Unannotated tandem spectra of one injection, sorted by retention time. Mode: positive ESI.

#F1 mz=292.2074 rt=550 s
msms = [(141.067, 100), (171.968, 41), (116.059, 38), (140.108, 38), (143.853, 38), (172.109, 38), (104.899, 37), (98.091, 36), (102.023, 34), (140.998, 33), (232.114, 33), (278.182, 31), (158.082, 31), (233.073, 26), (164.137, 26), (152.804, 25), (275.331, 16), (275.708, 16)]

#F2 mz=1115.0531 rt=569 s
msms = [(194.032, 100), (196.034, 38), (807.205, 25), (206.026, 23), (195.033, 22), (197.031, 20), (204.041, 20), (896.013, 18), (97.029, 18), (176.019, 17), (195.887, 17), (881.588, 16), (798.542, 16), (898.464, 15), (224.980, 14), (839.979, 14), (48.042, 13), (172.990, 13)]

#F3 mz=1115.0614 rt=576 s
msms = [(194.035, 100), (196.032, 51), (204.030, 22), (922.058, 21), (159.811, 19), (195.091, 19), (202.008, 19), (226.949, 19), (301.142, 19), (1023.154, 19), (386.026, 17), (825.912, 17), (910.677, 16), (192.010, 16), (889.503, 13), (208.070, 11), (933.511, 11), (933.863, 11)]

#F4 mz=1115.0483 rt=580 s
msms = [(194.032, 100), (196.033, 57), (150.996, 29), (46.059, 25), (872.504, 25), (767.122, 24), (936.971, 24), (925.564, 21), (107.965, 20), (468.349, 20), (766.009, 19), (101.086, 19), (921.998, 19), (109.845, 18), (157.964, 18), (1070.597, 18), (827.546, 16), (993.359, 16)]

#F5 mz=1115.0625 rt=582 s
msms = [(194.034, 100), (196.033, 51), (689.270, 23), (1004.967, 21), (70.927, 20), (192.022, 20), (195.041, 20), (204.029, 20), (138.122, 19), (865.990, 19), (999.133, 19), (112.071, 18), (197.037, 18), (969.267, 18), (103.065, 17), (880.553, 16), (206.033, 15), (905.977, 14)]

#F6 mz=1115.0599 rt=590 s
msms = [(194.035, 100), (929.239, 28), (195.033, 27), (199.132, 27), (196.038, 24), (221.998, 22), (107.965, 20), (173.981, 18), (810.476, 18), (272.075, 17), (176.019, 16), (196.077, 16), (1010.699, 16), (962.859, 16), (97.076, 15), (192.948, 15), (100.998, 15), (110.924, 14)]

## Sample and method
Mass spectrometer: maXis
Sample: run type: standard; dose: 10 µM; extract: methanol
Project: NIH Pharmacologically Active Library
Accession: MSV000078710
